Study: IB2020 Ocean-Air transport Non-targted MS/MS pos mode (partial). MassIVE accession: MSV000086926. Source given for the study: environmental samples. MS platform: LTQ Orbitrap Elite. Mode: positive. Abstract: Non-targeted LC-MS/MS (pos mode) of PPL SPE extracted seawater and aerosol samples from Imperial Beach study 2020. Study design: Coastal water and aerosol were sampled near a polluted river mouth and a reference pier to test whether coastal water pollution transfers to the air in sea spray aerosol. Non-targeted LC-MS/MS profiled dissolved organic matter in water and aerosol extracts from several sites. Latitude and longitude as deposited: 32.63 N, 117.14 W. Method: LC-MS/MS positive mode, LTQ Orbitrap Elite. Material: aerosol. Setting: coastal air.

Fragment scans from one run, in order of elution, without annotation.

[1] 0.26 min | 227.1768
61.009 1
100.112 62
136.077 1
148.052 1
161.118 1
167.070 2
175.157 1
191.179 1
197.904 2
199.075 2
209.079 2
209.164 49
227.175 100

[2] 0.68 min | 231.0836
107.952 1
147.082 1
149.012 1
173.079 1
185.096 1
189.091 1
190.227 1
203.070 2
203.144 1
207.915 2
213.092 1
213.127 2
226.254 1
231.083 100

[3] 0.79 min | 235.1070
111.053 17
113.964 3
131.974 5
151.039 48
151.075 1
175.112 3
175.148 1
189.090 2
189.127 2
207.138 1
217.086 2
217.123 2
217.159 2
235.106 100

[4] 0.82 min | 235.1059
111.053 19
131.974 3
151.039 51
175.110 2
175.148 2
179.104 1
189.090 1
189.126 2
193.121 1
217.085 2
217.121 2
217.158 2
227.012 2
235.106 100

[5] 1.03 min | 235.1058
111.053 17
131.974 2
147.116 1
151.039 49
175.076 1
175.112 1
175.148 1
189.091 1
189.127 1
193.122 1
207.053 1
217.123 2
217.159 1
235.107 100

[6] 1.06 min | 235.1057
111.053 15
131.973 1
151.039 46
161.059 1
175.076 1
175.110 1
175.148 1
189.090 2
193.121 1
217.049 1
217.085 2
217.121 2
217.157 2
235.106 100

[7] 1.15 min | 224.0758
116.966 28
139.982 32
142.982 13
155.975 4
156.997 100
159.013 21
177.956 3
182.028 9
185.028 7
197.028 20
199.044 71
200.972 7
201.060 17
224.075 5

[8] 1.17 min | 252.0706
78.970 2
116.966 15
126.950 3
144.961 100
161.041 2
167.978 3
173.917 3
182.840 3
187.007 31
218.931 3
228.912 2
228.979 4
229.056 4
246.991 7

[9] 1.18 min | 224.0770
116.966 27
139.982 33
142.981 11
156.997 100
159.013 18
177.956 3
182.029 11
183.013 3
185.028 9
197.028 20
199.044 70
200.972 6
201.060 17
224.076 4

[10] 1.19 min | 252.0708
102.081 2
105.109 3
109.925 2
116.966 15
126.951 3
131.973 3
144.961 100
167.977 6
187.007 30
228.915 5
228.980 4
229.055 6
246.924 2
246.991 7

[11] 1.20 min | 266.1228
116.966 7
142.981 6
144.997 4
156.997 48
159.013 7
164.034 2
185.028 13
197.028 11
199.044 47
201.059 7
220.104 2
227.074 2
241.091 100
243.106 26

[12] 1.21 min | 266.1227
116.966 6
142.982 7
144.997 3
156.997 48
159.013 9
185.028 13
197.028 11
199.044 52
201.060 8
241.091 100
242.890 3
243.107 30
248.132 3
261.027 3

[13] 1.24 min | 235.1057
111.053 18
131.974 1
151.039 50
175.074 1
175.112 1
175.149 1
189.128 2
189.164 1
207.139 1
211.931 1
217.088 1
217.123 2
217.159 2
235.106 100

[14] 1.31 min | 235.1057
111.053 18
131.974 1
151.039 50
161.096 1
161.132 1
175.075 1
179.105 1
189.091 1
189.127 1
193.121 1
217.085 1
217.121 2
217.158 2
235.106 100

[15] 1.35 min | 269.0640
50.010 2
58.919 3
63.895 2
77.973 3
84.099 3
118.986 3
157.084 2
163.074 3
179.067 7
242.072 2
251.051 8
269.062 100

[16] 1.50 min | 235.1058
86.096 1
111.053 17
131.974 1
151.039 47
159.117 1
175.075 1
175.112 1
193.122 1
207.066 1
217.014 2
217.086 2
217.123 2
217.159 2
235.106 100

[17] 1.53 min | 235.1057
111.053 18
113.094 1
151.039 51
161.096 1
174.999 1
175.075 2
175.112 2
189.091 1
189.128 2
217.013 2
217.085 2
217.121 1
217.158 2
235.106 100

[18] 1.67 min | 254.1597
75.021 3
77.963 4
87.084 4
108.958 7
111.044 4
111.996 4
145.824 4
163.096 6
176.996 4
187.006 4
198.025 4
230.994 100
231.031 8
249.005 57

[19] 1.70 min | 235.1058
92.924 1
107.085 1
111.053 18
131.974 1
151.039 47
161.132 1
175.112 2
177.090 1
189.090 1
193.122 2
217.013 2
217.086 2
217.123 2
235.106 100

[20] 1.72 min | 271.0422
127.000 3
141.016 17
143.908 4
153.016 4
159.025 4
167.031 8
167.071 3
225.073 4
227.049 3
235.059 4
253.067 15
253.158 4
254.966 3
271.042 100

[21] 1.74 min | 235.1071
111.053 19
131.974 1
151.039 51
174.997 1
175.111 1
179.106 1
189.054 1
189.090 2
193.085 1
217.013 4
217.085 2
217.122 2
217.157 2
235.106 100

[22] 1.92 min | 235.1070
111.053 19
151.039 50
161.060 1
175.076 1
175.111 2
175.148 1
179.108 1
189.054 1
217.013 2
217.048 1
217.085 2
217.122 2
217.159 2
235.106 100

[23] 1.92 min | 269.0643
58.008 2
113.085 2
139.076 2
165.053 4
179.068 6
207.099 4
223.058 5
223.094 3
225.072 5
240.004 2
245.883 2
251.052 8
251.089 16
269.062 100

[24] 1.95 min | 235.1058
111.053 16
151.039 45
161.096 1
165.054 1
165.090 1
175.075 2
179.107 1
189.055 2
189.091 1
217.014 2
217.086 2
217.121 1
217.158 1
235.106 100

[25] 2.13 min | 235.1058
111.053 17
133.101 1
151.039 50
161.060 1
165.092 1
179.069 1
189.054 1
189.091 2
189.127 1
207.065 1
207.101 1
217.049 1
217.086 2
235.106 100

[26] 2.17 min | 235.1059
111.053 18
147.080 1
149.097 1
151.039 49
165.091 1
189.052 2
189.091 2
189.128 1
207.065 2
207.102 1
217.086 3
217.123 1
217.159 2
235.107 100

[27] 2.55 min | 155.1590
91.054 17
92.060 28
93.066 1
95.049 1
109.064 3
113.963 3
121.098 74
127.075 1
131.974 4
137.060 1
155.159 100

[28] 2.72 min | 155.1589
91.054 16
92.060 28
93.066 1
121.098 74
130.009 1
155.159 100

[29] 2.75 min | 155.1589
91.054 16
92.060 26
93.066 2
95.049 1
109.064 2
113.963 3
121.098 74
127.075 1
131.974 4
137.059 1
155.159 100

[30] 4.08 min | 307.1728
85.084 1
105.033 1
153.110 1
185.136 100
186.139 6
275.146 1
307.173 85

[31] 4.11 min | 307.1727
85.084 1
105.033 1
153.110 2
185.136 100
186.139 8
275.147 1
307.173 79

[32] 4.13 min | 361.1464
64.044 30
109.982 37
130.975 42
157.912 32
219.226 32
223.093 100
276.275 43
289.819 47
317.137 42
343.114 39
354.804 34

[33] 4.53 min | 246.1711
66.074 44
69.958 39
74.948 37
76.978 37
90.964 48
94.902 40
96.857 42
129.031 36
149.994 61
153.890 39
188.924 45
201.148 100
228.102 44

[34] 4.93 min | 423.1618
165.052 5
221.078 4
235.094 6
267.084 5
281.098 6
293.098 4
307.112 6
319.151 9
363.139 8
379.170 10
405.148 6
405.189 6
405.271 10
423.157 100

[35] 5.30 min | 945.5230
227.105 5
341.980 5
409.817 5
412.437 6
438.133 5
475.248 23
493.256 36
551.297 18
682.230 5
706.786 6
728.064 8
808.834 6
820.059 6
945.522 100

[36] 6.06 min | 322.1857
62.989 59
67.988 68
71.079 65
86.050 60
99.106 74
109.908 65
123.081 64
127.972 58
141.860 70
157.050 59
167.058 100
188.079 64
239.806 88
304.196 82

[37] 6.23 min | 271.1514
60.027 2
186.955 3
192.966 2
225.166 2
247.885 7
248.046 5
248.859 2
253.086 2
253.123 3
265.896 2
271.150 100

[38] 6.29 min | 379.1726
54.082 4
56.066 4
66.900 4
99.043 4
141.118 4
185.234 4
186.232 4
265.104 9
319.150 10
333.168 7
335.181 6
343.187 4
361.200 8
379.171 100

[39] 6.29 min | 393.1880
63.903 3
93.010 4
162.079 3
201.160 3
221.077 3
225.074 3
289.139 5
325.149 5
331.186 4
333.165 4
347.182 5
364.791 3
375.141 3
393.187 100

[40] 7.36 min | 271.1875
52.907 1
55.990 1
69.096 1
69.966 1
143.846 1
215.107 1
237.900 2
240.231 29
247.883 3
248.009 1
248.045 2
253.123 1
254.246 4
271.187 100

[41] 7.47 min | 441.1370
301.136 2
302.148 2
312.024 3
319.152 3
326.037 2
340.056 2
380.083 3
382.100 27
400.110 100
416.108 2
418.120 13
423.126 7
434.117 2
436.131 4

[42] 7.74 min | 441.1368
283.994 6
298.005 9
301.137 4
319.151 3
326.039 4
352.038 4
380.084 5
382.100 100
400.110 71
418.117 13
423.126 5
434.115 4
436.130 27
441.133 8

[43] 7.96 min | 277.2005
51.048 40
100.048 46
123.080 40
165.090 60
171.825 48
179.143 72
203.143 65
207.098 41
221.153 51
231.136 62
237.860 40
259.131 68
259.170 61
259.204 100

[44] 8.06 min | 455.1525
312.025 1
315.154 2
326.038 2
340.054 3
367.074 2
368.082 2
372.077 2
394.103 3
396.114 22
414.125 100
432.136 11
437.143 10
448.129 2
450.138 3

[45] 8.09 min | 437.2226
62.946 6
146.982 10
219.038 15
221.055 6
237.049 6
238.112 6
337.137 49
358.048 9
396.114 10
414.125 23
414.170 10
419.296 6
425.860 6
437.225 100

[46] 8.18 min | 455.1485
298.006 3
326.038 3
333.166 7
352.038 4
354.067 3
394.103 5
396.115 39
414.126 100
430.121 14
432.136 13
437.142 12
448.132 15
450.147 10
453.133 2

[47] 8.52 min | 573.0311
98.984 3
124.999 86
143.010 6
152.023 2
164.913 2
169.026 100
174.992 3
201.007 6
245.033 16
247.030 5
267.002 37
343.010 19
345.009 5
419.016 4

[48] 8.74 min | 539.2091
114.976 7
119.025 6
145.968 8
195.061 10
200.258 7
281.099 51
367.134 50
430.432 7
450.441 7
453.168 36
509.005 10
539.204 100

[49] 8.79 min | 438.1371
233.074 3
273.970 8
275.120 7
287.985 4
291.981 10
327.045 4
341.059 3
354.070 5
392.107 8
397.110 11
410.115 45
415.121 97
433.132 100
438.138 17

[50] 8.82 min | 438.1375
233.074 2
274.113 2
275.122 2
327.045 2
335.170 5
354.068 2
374.093 2
392.105 6
397.109 11
410.116 34
415.121 89
432.133 2
433.132 100
438.139 19

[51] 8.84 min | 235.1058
111.053 21
151.039 53
152.042 2
235.106 100

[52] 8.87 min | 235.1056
111.053 18
151.039 47
152.042 1
235.105 100

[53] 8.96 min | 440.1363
249.092 4
250.096 7
336.164 3
337.165 24
355.176 5
360.180 3
394.104 3
399.108 9
412.115 18
416.121 5
417.121 57
434.132 11
435.131 100
440.137 14

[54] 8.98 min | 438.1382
233.077 4
235.079 8
275.121 5
327.045 4
336.163 7
392.105 9
397.110 8
410.117 40
411.118 8
415.122 100
416.123 25
433.133 61
434.132 27
438.138 16

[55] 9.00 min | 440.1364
235.077 12
236.081 16
249.090 8
277.119 4
337.165 11
394.104 5
399.111 7
411.118 6
412.115 37
416.123 6
417.121 53
434.132 10
435.132 100
440.137 14

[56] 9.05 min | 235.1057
111.053 16
151.039 44
235.106 100

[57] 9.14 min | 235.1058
111.053 17
151.039 48
217.122 1
235.106 100

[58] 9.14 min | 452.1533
233.072 4
247.091 4
289.136 10
341.063 4
354.070 4
355.075 6
368.085 6
406.124 7
410.118 4
411.127 9
424.131 55
429.137 77
447.148 100
452.151 16

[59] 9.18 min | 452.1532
233.073 5
247.091 4
289.135 13
327.045 7
341.061 4
354.069 3
355.074 7
368.085 10
406.120 7
411.125 9
424.131 51
429.137 85
447.148 100
452.152 17

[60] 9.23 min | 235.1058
111.053 17
151.039 47
217.158 1
235.106 100

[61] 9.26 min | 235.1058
111.053 17
151.039 48
179.107 1
217.122 1
217.158 1
217.196 1
235.106 100

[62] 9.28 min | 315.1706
114.961 5
115.967 2
116.974 1
153.102 5
154.108 47
155.112 4
169.080 1
170.086 89
171.089 7
181.087 2
186.165 4
283.115 1
315.171 100

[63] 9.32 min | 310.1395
51.972 3
102.959 4
114.960 5
153.102 37
154.108 14
157.830 3
169.079 58
170.085 35
197.220 3
221.280 3
264.928 3
268.298 4
282.276 4
310.139 100

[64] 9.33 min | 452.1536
233.073 5
289.135 17
327.045 6
341.061 8
355.076 5
368.084 12
406.120 14
411.125 9
424.132 87
429.137 90
430.139 6
447.148 100
448.146 10
452.154 16

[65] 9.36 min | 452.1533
248.086 4
249.094 11
262.102 7
290.136 5
350.178 18
407.122 5
412.125 8
424.132 19
425.134 26
429.137 32
430.138 64
447.148 32
448.147 100
452.154 5

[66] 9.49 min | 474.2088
144.102 5
144.972 2
157.883 2
182.842 2
208.816 2
236.149 100
288.312 2
338.262 2
410.134 2
448.142 2
456.367 40

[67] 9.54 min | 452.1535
219.056 8
233.073 7
289.135 10
312.023 4
313.029 5
358.063 4
368.085 7
382.083 3
396.100 4
406.120 15
424.131 100
429.136 27
447.147 30
452.153 5

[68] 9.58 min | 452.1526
219.057 12
233.073 10
289.135 13
312.022 6
313.029 7
358.063 6
368.085 8
382.084 4
396.100 5
406.120 15
424.131 100
429.136 21
447.147 23
452.153 4

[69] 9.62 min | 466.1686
233.073 4
247.088 4
303.151 14
355.078 4
368.084 9
369.090 6
382.100 9
386.095 6
420.137 10
425.141 11
438.147 70
443.152 85
461.163 100
466.169 14

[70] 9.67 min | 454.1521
207.042 9
220.051 7
221.056 8
299.004 7
300.007 14
301.013 8
342.049 8
370.077 11
384.081 7
408.118 11
425.129 13
426.130 100
431.129 7
449.142 12

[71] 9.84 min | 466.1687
233.072 3
247.089 5
261.106 4
303.151 13
341.061 4
355.077 7
369.092 4
382.100 10
420.136 15
425.141 8
438.147 100
443.152 75
461.164 89
466.170 14

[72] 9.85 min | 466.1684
233.073 3
247.089 6
303.151 12
312.024 3
341.061 6
355.077 8
382.101 10
384.114 3
420.136 15
425.140 6
438.147 100
443.153 53
461.164 63
466.170 9

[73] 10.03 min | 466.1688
233.073 3
247.089 8
261.106 7
303.151 11
327.045 3
341.061 5
341.265 3
382.100 6
420.136 12
425.140 6
438.147 100
443.152 53
461.163 66
466.168 12

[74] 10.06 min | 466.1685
233.073 7
247.090 8
261.107 4
303.151 11
326.040 3
327.045 4
382.101 6
410.115 4
420.135 12
425.139 4
438.147 100
443.152 35
461.163 45
466.168 7

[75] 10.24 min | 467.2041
62.982 1
198.964 36
224.943 2
234.071 1
242.954 29
311.089 50
329.100 2
337.068 1
355.079 100
439.147 3
467.203 98

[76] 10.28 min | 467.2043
89.060 4
109.101 6
133.086 7
198.964 35
199.179 4
242.954 26
253.311 4
311.088 44
331.214 4
355.078 100
385.310 13
439.149 11
462.163 12
467.203 92

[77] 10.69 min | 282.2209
70.022 1
75.973 1
128.107 2
141.049 1
149.132 1
150.805 1
162.935 1
185.142 1
245.768 1
247.242 2
254.057 3
265.252 2
282.221 100

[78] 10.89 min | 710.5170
81.953 3
96.871 3
199.132 3
440.204 7
441.208 7
495.265 11
496.267 67
497.270 78
551.326 7
552.330 60
553.333 100
608.395 16
609.395 42
665.454 5

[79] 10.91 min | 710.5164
199.133 3
215.128 12
307.357 3
439.199 3
440.204 7
495.262 16
496.268 71
497.270 76
551.325 6
552.329 52
553.333 100
608.393 12
609.396 51
665.451 8

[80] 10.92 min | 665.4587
270.936 1
384.141 3
439.202 8
440.205 22
441.208 20
495.263 13
496.267 68
497.271 100
500.976 1
551.314 1
552.330 12
553.333 31
608.389 2
609.394 3

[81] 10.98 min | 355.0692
73.047 7
91.057 100
93.036 3
109.067 5
114.073 18
116.961 2
221.131 3
254.247 3
268.978 40
285.009 79
286.988 28
303.019 56
304.998 7
355.071 91

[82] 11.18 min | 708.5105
73.028 2
75.913 1
77.044 1
121.102 1
321.847 1
327.347 2
344.085 1
381.075 1
439.201 8
459.336 1
495.264 91
551.326 100
607.388 36
663.445 4

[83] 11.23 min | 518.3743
305.130 4
361.192 100
362.195 3
417.254 82
418.258 3
473.317 27
518.374 4

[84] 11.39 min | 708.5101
63.902 3
171.099 3
250.997 2
280.689 2
281.210 2
282.214 3
286.734 2
335.799 2
439.203 9
495.264 93
551.327 100
607.389 33
652.370 2
663.445 3

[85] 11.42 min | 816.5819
71.097 8
125.876 7
129.054 16
147.065 13
183.101 7
195.934 7
201.111 44
233.902 7
301.866 7
313.236 100
369.008 6
401.216 40
464.223 7
698.713 7

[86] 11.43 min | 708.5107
60.900 2
148.182 2
162.851 2
325.295 2
378.820 2
439.201 9
464.329 3
495.264 96
551.326 100
607.388 35
647.770 3
663.451 6

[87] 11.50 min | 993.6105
147.065 2
201.110 2
313.237 6
314.239 2
401.217 2
481.276 16
482.283 3
535.322 15
536.328 3
573.631 2
681.383 9
682.377 2
735.431 5
993.609 100

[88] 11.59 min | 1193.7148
83.927 5
169.895 5
194.823 6
313.238 7
385.470 6
415.948 6
481.275 12
535.321 14
681.375 19
735.414 13
881.470 11
997.901 5
1140.083 7
1193.712 100

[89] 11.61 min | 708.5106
55.967 2
89.059 4
118.990 2
208.078 3
403.419 2
439.201 9
455.447 3
495.264 100
520.806 2
551.327 71
607.389 19
607.905 3
663.898 2
676.524 3

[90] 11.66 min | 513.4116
89.059 11
97.963 5
102.988 5
133.085 14
152.023 5
329.809 5
338.696 5
357.281 5
385.177 5
440.528 5
446.377 5
448.154 4
498.983 5
513.414 100

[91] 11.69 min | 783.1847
99.053 2
243.238 2
328.298 2
379.708 2
391.068 2
399.067 2
513.584 2
520.175 2
555.222 11
711.309 2
748.614 2
761.911 2
781.656 2
783.185 100
